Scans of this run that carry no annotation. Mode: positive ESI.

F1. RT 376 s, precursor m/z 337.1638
strong (>30%): 231.1384 245.1535 255.1379 273.1487 291.1589 301.1429 319.1541 337.1637
medium (5-30%): 107.0855 109.0648 119.0856 133.1010 145.1011 157.1010 159.1169 161.0959 171.1170 173.0960 173.1324 175.1120 185.1321 189.0911 191.1070 213.1271 217.1227 227.1429 259.1328 277.1432

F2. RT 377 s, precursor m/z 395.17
strong (>30%): 95.0856 107.0856 119.0856 121.1009 135.0806 159.1173 161.0959 171.1166 177.0913 187.1116 215.1066 229.1222 257.1548 271.1329 285.1483 289.1432 303.1584 313.1428 313.1797 317.1381 331.1535 349.1655 359.1472 359.1878 377.1566 395.1657
medium (5-30%): 173.0961 341.1402

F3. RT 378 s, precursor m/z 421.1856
strong (>30%): 357.1701 403.1735 421.1855
medium (5-30%): 81.0702 105.0700 107.0857 109.1013 119.0856 123.0804 133.1014 135.0802 163.1115 171.1170 173.0960 199.1114 225.1278 227.1442 255.1383 269.1538 293.1531 297.1484 311.1634 329.1753 339.1597 339.1953 361.1646 375.1837 385.1620

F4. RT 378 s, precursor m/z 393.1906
strong (>30%): 107.0857 121.1011 171.1170 255.1390 269.1533 283.1687 301.1432 311.1635 329.1380 329.1751 347.1487 347.1843 357.1699 375.1426 375.1806 393.1909
medium (5-30%): 105.0699 109.0649 157.1014 173.0958 173.1330 197.1328 199.1116 241.1225 287.1642 301.1788 339.1591 357.1323

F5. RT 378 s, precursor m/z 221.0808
strong (>30%): 179.0703
medium (5-30%): 147.0805 151.0754 175.0754 193.0858 221.0811
weak (<5%): 91.0543 105.0699 107.0854 109.0652 119.0857 123.0803 133.0648 133.1013 134.0725 135.0804 137.0596 147.1171 149.0963 157.1011 161.0961 161.1326 162.0677 175.1115 175.1476 189.1037 203.0706 203.1050

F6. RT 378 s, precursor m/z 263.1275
strong (>30%): 151.0755 189.1273 217.1225 263.1269
medium (5-30%): 83.0493 93.0698 105.0699 119.0855 121.0648 131.0854 133.0648 133.1011 135.0804 145.1011 147.1171 157.1012 161.0964 161.1324 171.1171 173.1324 175.1117 179.0701 193.1222 199.1118 203.1061 235.1327 245.1159 245.1536

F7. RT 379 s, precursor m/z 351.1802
strong (>30%): 107.0857 109.1012 121.0648 157.1015 163.0756 185.1324 245.1536 259.1328 269.1533 287.1273 287.1636 305.1377 305.1744 315.1582 333.1323 333.1694 351.1798
medium (5-30%): 119.0854 121.1012 145.1012 159.1169 171.1165 187.1116 213.1279 217.1220 259.1691 273.1485 291.1591

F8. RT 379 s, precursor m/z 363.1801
strong (>30%): 299.1634 317.1752 327.1590 345.1704 363.1790
medium (5-30%): 107.0856 119.0855 133.1010 145.1013 157.1014 159.1174 171.1173 197.1324 215.1069 225.1284 229.1223 239.1436 243.1377 253.1588 257.1541 271.1353 271.1675 281.1535 285.1484 299.1277 303.1590 317.1387 345.1330

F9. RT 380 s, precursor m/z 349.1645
strong (>30%): 257.1535 285.1481 303.1585 331.1537 331.1905 349.1635
medium (5-30%): 119.0857 145.1013 151.0757 157.1012 159.1169 171.1170 173.0959 185.1325 187.1122 197.1326 201.1270 211.1116 211.1482 225.1277 229.1225 239.1440 243.1377 267.1380 271.1328 285.1844 289.1434 313.1432

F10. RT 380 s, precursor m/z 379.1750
strong (>30%): 379.1743
medium (5-30%): 107.0856 109.0647 119.0853 121.1012 145.1010 157.1011 161.0959 171.1167 187.1115 203.1070 213.1279 227.1422 231.1365 255.1383 269.1541 273.1491 287.1640 297.1486 301.1438 315.1594 319.1536 325.1438 333.1699 343.1549 361.1657 361.2025 361.2501

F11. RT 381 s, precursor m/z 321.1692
strong (>30%): 257.1536 275.1639 285.1481 303.1586 321.1686
medium (5-30%): 107.0856 111.0441 119.0855 121.1014 123.0805 133.1014 153.0547 157.1014 159.1172 161.0964 171.1167 173.0964 173.1328 187.1121 201.1273 215.1437 217.1221 229.1219 243.1375 257.1194 261.1484 275.1283 303.1247

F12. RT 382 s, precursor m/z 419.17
strong (>30%): 81.0700 93.0699 95.0491 95.0855 107.0857 109.0648 119.0855 121.1012 123.0805 131.0856 133.1011 145.1009 147.0802 183.1167 199.1112 281.1522 309.1461 313.1419 327.1586 327.1960 337.1800 355.1553 355.1915 359.1485 373.1642 383.1870 401.1510 401.2033

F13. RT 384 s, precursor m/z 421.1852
strong (>30%): 357.1699 403.1707 421.1833
medium (5-30%): 95.0858 107.0853 109.0646 119.0858 121.1012 123.0804 128.1070 133.1011 145.1012 149.0967 157.1013 159.1170 183.1170 187.1119 209.1329 283.1683 297.1489 311.1628 329.1751 339.1585 339.1966 343.1537 367.1915 375.1812 385.1633

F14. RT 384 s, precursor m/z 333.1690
strong (>30%): 287.1642 315.1588 333.1691
medium (5-30%): 81.0700 93.0698 95.0854 107.0857 109.0649 119.0856 121.1011 145.1013 157.1012 159.1170 171.1169 183.1165 185.1327 187.1116 199.1118 213.1270 227.1422 241.1220 241.1585 269.1535 273.1486 287.1289 297.1481 315.1227 315.1955

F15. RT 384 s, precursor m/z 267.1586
strong (>30%): 151.0755 189.1274 193.0860 249.1485 267.1588
medium (5-30%): 81.0700 107.0855 119.0855 123.0804 133.1013 165.0909 181.0862 203.1435 207.1381 211.0966 231.1382
weak (<5%): 93.0699 95.0857 121.1013 135.1169 137.0961 145.1012 147.1166 149.0962 161.1325 171.1167 175.1120 185.1330

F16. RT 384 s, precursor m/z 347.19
strong (>30%): 329.1746 347.1848
medium (5-30%): 107.0855 119.0857 133.1012 135.0804 145.1015 147.0808 151.0755 157.1017 159.1170 161.0960 171.1167 185.1326 197.1332 199.1113 213.1279 241.1215 241.1583 255.1384 255.1740 283.1328 283.1689 287.1284 301.1429 301.1789 311.1637 329.1384

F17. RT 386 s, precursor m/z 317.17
strong (>30%): 81.0700 93.0698 97.0647 105.0700 107.0855 119.0855 131.0855 133.1010 143.0854 145.1012 147.1173 151.0753 157.1016 159.1163 171.1170 183.1165 185.1328 187.1110 197.1324 211.1123 225.1273 253.1598 257.1526 271.1332 271.1678 299.0984 299.1286 299.1642

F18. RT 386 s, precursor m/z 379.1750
strong (>30%): 315.1587 361.1649 379.1734
medium (5-30%): 95.0857 107.0854 109.0648 119.0856 133.1012 145.1015 157.1014 159.1163 171.1167 185.1327 187.1116 199.1118 213.1270 227.1432 241.1212 255.1378 269.1533 273.1486 283.1326 287.1642 297.1478 301.1428 319.1538 333.1696 343.1543

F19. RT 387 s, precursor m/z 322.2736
strong (>30%): 112.1121 322.2739
medium (5-30%): 166.1591 286.2525 304.2628
weak (<5%): 79.0545 81.0336 81.0700 91.0542 93.0699 95.0856 105.0699 107.0857 109.1012 119.0856 121.1009 124.1121 126.1277 131.0855 133.1012 138.1275 147.1170 150.1275 164.1433 165.1512 178.1589 238.2165 304.1590

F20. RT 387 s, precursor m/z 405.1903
strong (>30%): 387.1811 405.1898
medium (5-30%): 105.0700 107.0854 109.0650 119.0855 121.1011 123.0803 131.0858 133.1013 135.0808 145.1013 157.1013 161.0965 171.1171 183.1170 211.1117 267.1372 281.1530 295.1685 299.1628 313.1794 323.1641 327.1598 341.1754 359.1484 359.1868 369.1704

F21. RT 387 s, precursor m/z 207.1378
strong (>30%): 137.0961 207.1378
medium (5-30%): 85.0285 95.0491 105.0699 107.0856 109.0649 119.0855 121.0649 121.1012 123.0804 133.0650 133.1013 147.0806 147.1168 149.0962 161.0964 161.1326 163.1118 165.1275 189.0905 189.1271
weak (<5%): 81.0699 91.0541 95.0855 109.1011 123.1167 151.0756

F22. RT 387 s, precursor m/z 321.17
strong (>30%): 257.1533 275.1638 285.1480 303.1584 321.1687
medium (5-30%): 107.0855 109.0648 119.0856 133.1015 135.0805 145.1012 157.1015 159.0807 159.1167 161.0964 171.1168 173.1323 175.1120 201.1273 215.1437 221.1164 229.1229 229.1587 243.1380 257.1167 261.1483 275.1277 303.1221

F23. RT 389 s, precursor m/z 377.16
strong (>30%): 359.1483 377.1569
medium (5-30%): 93.0699 107.0857 109.1011 119.0856 121.1012 133.1014 145.1010 157.1012 159.1168 171.1172 173.0960 183.1166 187.1120 197.1331 267.1370 271.1326 271.1674 285.1484 295.1692 313.1431 313.1795 331.1537 331.1902 341.1378 341.1753 359.1861

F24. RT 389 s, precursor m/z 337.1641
strong (>30%): 245.1535 273.1483 291.1584 301.1426 319.1536 337.1631
medium (5-30%): 93.0699 119.0855 123.0806 133.1013 145.1013 151.0755 159.1169 161.0962 171.1168 175.1116 185.1325 187.1117 189.1278 213.1274 217.1225 227.1427 231.1378 245.1165 255.1379 259.1317 277.1439 319.1902

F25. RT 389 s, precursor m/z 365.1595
strong (>30%): 107.0856 193.0413 249.1044 283.1690 301.1432 301.1796 319.1536 329.1750 347.1484 347.1859 365.1575
medium (5-30%): 109.0648 109.1013 119.0857 121.1013 135.0805 145.1012 159.1172 171.1169 185.1323 187.1117 213.1274 255.1386 259.1325 273.1487 283.1326 287.1640 329.1377

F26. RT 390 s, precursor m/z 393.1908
strong (>30%): 311.1634 329.1384 329.1750 357.1707 375.1809 393.1903
medium (5-30%): 81.0699 93.0700 107.0855 109.0647 119.0856 133.1015 135.0803 145.1012 147.0804 171.1169 173.0960 199.1120 229.1233 269.1530 283.1689 287.1644 301.1429 315.1591 339.1591 347.1917 357.1326 375.1417

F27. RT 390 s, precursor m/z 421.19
strong (>30%): 81.0700 83.0493 95.0855 107.0857 119.0856 121.1012 133.1012 157.1012 161.0960 171.1170 185.1326 187.1119 197.1326 199.1115 229.1222 269.1530 297.1478 311.1637 315.1586 329.1744 339.1585 343.1551 357.1694 357.2079 375.1817 385.1642 385.2038 403.1733

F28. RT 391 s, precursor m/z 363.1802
strong (>30%): 299.1637 317.1750 327.1588 345.1702 363.1796
medium (5-30%): 109.0648 119.0854 133.1011 145.1008 157.1013 171.1169 183.1167 185.1324 211.1476 215.1071 217.1215 239.1430 243.1382 253.1588 255.1747 257.1533 271.1694 281.1533 285.1480 299.1272 303.1586 317.1380 345.1328

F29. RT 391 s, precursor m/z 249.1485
strong (>30%): 231.1378 249.1485
medium (5-30%): 95.0493 105.0698 107.0854 109.0285 119.0855 121.1010 133.1010 143.0856 145.1011 147.0803 149.0963 151.0753 157.1012 161.0961 171.1164 173.0962 175.0757 175.1122 185.1328 189.0912 189.1274 193.0859 203.1065 203.1433 213.1273 231.1019

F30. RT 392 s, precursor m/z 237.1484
strong (>30%): 237.1484
medium (5-30%): 159.1169 163.0753 177.1273 181.0858 219.1380
weak (<5%): 83.0492 85.0284 93.0698 99.0440 107.0854 109.0648 111.0804 119.0855 121.0648 131.0855 133.1011 135.0803 135.1167 137.0597 139.0752 144.0933 151.0753 153.0911 161.0961 173.1325 191.1430 201.1271

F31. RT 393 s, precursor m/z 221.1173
strong (>30%): 85.0285 161.0962 165.0547 203.1067
medium (5-30%): 83.0493 137.0961 163.0754 221.1172
weak (<5%): 105.0700 119.0855 133.1012 137.0599 143.0858 146.0726 175.1119 179.1063

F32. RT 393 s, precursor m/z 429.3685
strong (>30%): 239.2119
medium (5-30%): 81.0700 95.0856 109.1013 186.1853 257.2224 375.3376 393.3478 411.3584
weak (<5%): 83.0857 93.0699 97.0648 105.0699 107.0855 119.0855 121.1010 135.1169 147.1173 149.1324 151.1485 168.1751 173.0957 221.2018 228.1963 322.3098 355.2763 365.1721 411.1791

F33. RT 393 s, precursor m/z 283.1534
strong (>30%): 93.0699 95.0856 107.0855 111.0803 113.0598 121.1010 123.0807 125.0962 163.1117 181.0861 181.1218 205.1221 207.1015 219.1379 223.1324 225.1120 247.1333 265.1435
medium (5-30%): 109.1012 119.0856 135.1167 153.0912 155.1066 159.1167 161.0965 165.0911 177.1275 283.1494

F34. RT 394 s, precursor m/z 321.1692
strong (>30%): 303.1587 321.1685
medium (5-30%): 93.0697 105.0698 107.0855 111.0442 119.0854 133.1011 145.1011 149.0963 157.1013 159.1168 161.0964 171.1165 173.0963 173.1327 175.1118 187.1119 201.1281 203.1065 215.1432 229.1582 243.1378 257.1540 261.1485 275.1640 285.1482 303.1224

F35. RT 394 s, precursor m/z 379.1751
strong (>30%): 297.1479 315.1582 343.1546 361.1646 379.1738
medium (5-30%): 95.0856 107.0857 109.0645 119.0853 145.1013 157.1010 159.1165 161.0967 199.1124 215.1075 227.1433 229.1219 255.1376 259.1326 269.1537 273.1486 287.1638 301.1429 319.1531 325.1432 333.1699 343.1916 361.2028

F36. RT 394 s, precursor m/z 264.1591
strong (>30%): 109.0285 247.1329 264.1591
medium (5-30%): 222.1492
weak (<5%): 81.0701 83.0494 84.0809 91.0542 105.0699 150.0913 163.0756 191.0704 192.1020 203.1062 204.1382 205.1239 210.1130 236.1646 246.1473

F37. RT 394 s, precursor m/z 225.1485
strong (>30%): 121.1012 207.1380
medium (5-30%): 109.1012 123.1169 149.0962 161.1326 179.1431 225.1484
weak (<5%): 81.0700 85.0285 93.0699 95.0856 99.0441 105.0699 107.0856 109.0648 119.0855 123.0804 137.1325 139.1117 147.1170 151.0755 165.0910 165.1273 167.1069 181.1223 189.1272 207.1019

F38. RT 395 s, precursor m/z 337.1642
strong (>30%): 231.1383 245.1533 259.1328 273.1487 291.1583 301.1426 319.1539 337.1631
medium (5-30%): 109.0646 119.0854 121.1010 133.1010 145.1014 149.0966 157.1009 159.1169 171.1172 173.0962 175.1118 185.1324 187.1124 189.1282 213.1273 217.1224 227.1438 255.1377 277.1431 301.1791

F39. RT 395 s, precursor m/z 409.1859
strong (>30%): 81.0701 93.0701 95.0856 97.0649 107.0857 109.0649 119.0857 121.1013 123.0806 135.0805 157.1014 159.1172 161.0961 171.1167 173.0961 187.1117 189.0914 215.1072 225.1277 247.1330 299.1636 327.1589 345.1703 355.1553 363.1808 373.1616 373.2032 391.1738

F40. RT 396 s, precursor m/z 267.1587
strong (>30%): 109.1012 111.0441 173.0961 189.1274 191.1066 207.1380 209.1173
medium (5-30%): 81.0700 93.0699 95.0856 99.0804 105.0699 107.0855 109.0647 119.0856 121.1012 133.1013 135.1167 145.1012 147.1167 151.0754 161.1324 163.1117 181.1223 213.1273 231.1378 249.1483 267.1581

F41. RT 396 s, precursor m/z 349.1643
strong (>30%): 257.1535 285.1480 303.1588 313.1428 331.1536 331.1907 349.1630
medium (5-30%): 107.0855 109.1012 119.0857 133.1011 145.1013 157.1013 159.1170 171.1171 173.0962 185.1326 187.1113 197.1326 211.1490 229.1217 239.1432 241.1600 243.1379 267.1376 285.1843 289.1447 313.1792

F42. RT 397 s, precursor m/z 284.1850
strong (>30%): 111.0441 209.1173 267.1588
medium (5-30%): 93.0699 95.0855 99.0804 109.0647 109.1012 121.1012 135.1166 145.1012 155.1068 161.1324 163.1119 173.0961 181.1224 189.1273 191.1066 207.1380 213.1272 249.1484
weak (<5%): 81.0701 107.0855 119.0855 133.1010 147.1166 151.0756 231.1384

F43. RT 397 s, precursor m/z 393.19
strong (>30%): 311.1638 329.1749 347.1867 357.1697 375.1807 393.1895
medium (5-30%): 93.0698 95.0855 107.0854 109.0646 119.0855 123.0807 133.1011 145.1013 151.0755 157.1015 203.1067 213.1280 225.1638 227.1430 269.1534 283.1688 315.1588 329.1373 333.1689 339.1597 347.1486 375.1419

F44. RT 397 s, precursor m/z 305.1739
strong (>30%): 245.1534 287.1638 305.1741
medium (5-30%): 105.0699 107.0856 109.0648 131.0857 133.1013 145.1013 157.1012 159.1171 161.0966 171.1169 173.1324 175.1113 185.0961 185.1331 199.1481 203.1064 227.1432 241.1224 241.1583 245.1155 247.1327 259.1329 259.1692 269.1533 287.1285

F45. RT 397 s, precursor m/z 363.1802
strong (>30%): 299.1636 317.1747 327.1586 345.1703 363.1794
medium (5-30%): 107.0854 109.0648 119.0855 121.1015 133.1009 145.1012 157.1014 171.1171 183.1167 197.1323 211.1480 215.1073 225.1265 229.1222 239.1431 253.1583 257.1532 271.1351 271.1691 281.1529 285.1483 303.1587 317.1383

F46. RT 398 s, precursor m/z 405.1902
strong (>30%): 387.1800 405.1892
medium (5-30%): 81.0700 93.0698 95.0491 105.0700 107.0857 109.0648 119.0854 133.1012 145.1013 157.1016 159.1170 195.1169 197.1328 215.1066 253.1584 281.1535 295.1689 299.1638 313.1792 323.1628 327.1578 341.1750 345.1686 359.1476 359.1859 369.1699

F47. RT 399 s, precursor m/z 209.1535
strong (>30%): 109.1012 151.1118 191.1430
medium (5-30%): 81.0699 95.0855 107.0855 109.0648 121.1011 133.1012 135.0804 147.1169 149.0963 149.1326 163.1483 173.1325 209.1534
weak (<5%): 83.0493 93.0699 97.0649 105.0699 121.0647 125.0960 127.1118 131.0855 135.1169 139.1116 153.0910 163.1119

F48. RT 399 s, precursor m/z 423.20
strong (>30%): 341.1753 387.1790 405.1946 423.2041
medium (5-30%): 81.0701 83.0494 93.0700 95.0493 95.0856 105.0699 107.0853 119.0854 121.1011 123.0805 133.1013 135.0807 145.1013 147.0808 149.0967 159.1173 161.0958 185.1323 189.0908 299.1638 313.1794 359.1490 359.1873 363.1801

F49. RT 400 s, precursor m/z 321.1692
strong (>30%): 257.1530 275.1640 303.1584 321.1686
medium (5-30%): 107.0854 109.0649 119.0853 121.1012 123.0803 133.1015 135.0803 145.1011 157.1015 159.1172 161.0962 171.1168 173.0962 173.1327 187.1123 187.1480 201.1271 215.1433 229.1584 243.1380 261.1486 263.1258 285.1482 303.1223

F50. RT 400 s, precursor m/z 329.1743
strong (>30%): 269.1534 273.1120 329.1735
medium (5-30%): 149.0597 159.1170 177.0545 199.1123 203.1067 213.0910 227.1071 231.1019 243.1021 311.1633
weak (<5%): 81.0700 119.0855 123.0441 133.1015 157.1018 159.0806 171.1170 173.0965 185.0959 189.0913 223.1487 241.1225 245.1172 255.1012 283.1682

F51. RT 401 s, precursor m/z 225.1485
strong (>30%): 85.0285 107.0855 109.1012 121.1012 123.1168 125.0960 139.1118 149.0962 165.0912 167.1068 207.1379 225.1478
medium (5-30%): 81.0700 93.0699 95.0856 99.0441 109.0648 119.0854 123.0803 137.0959 147.1170 151.0757 155.1070 161.1327 165.1275 179.1067 179.1428 189.1274

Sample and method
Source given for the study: environmental samples
MS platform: Q Exactive
Latitude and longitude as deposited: 34.85 N, 121.60 W
Material: seawater dissolved organic matter
Extract: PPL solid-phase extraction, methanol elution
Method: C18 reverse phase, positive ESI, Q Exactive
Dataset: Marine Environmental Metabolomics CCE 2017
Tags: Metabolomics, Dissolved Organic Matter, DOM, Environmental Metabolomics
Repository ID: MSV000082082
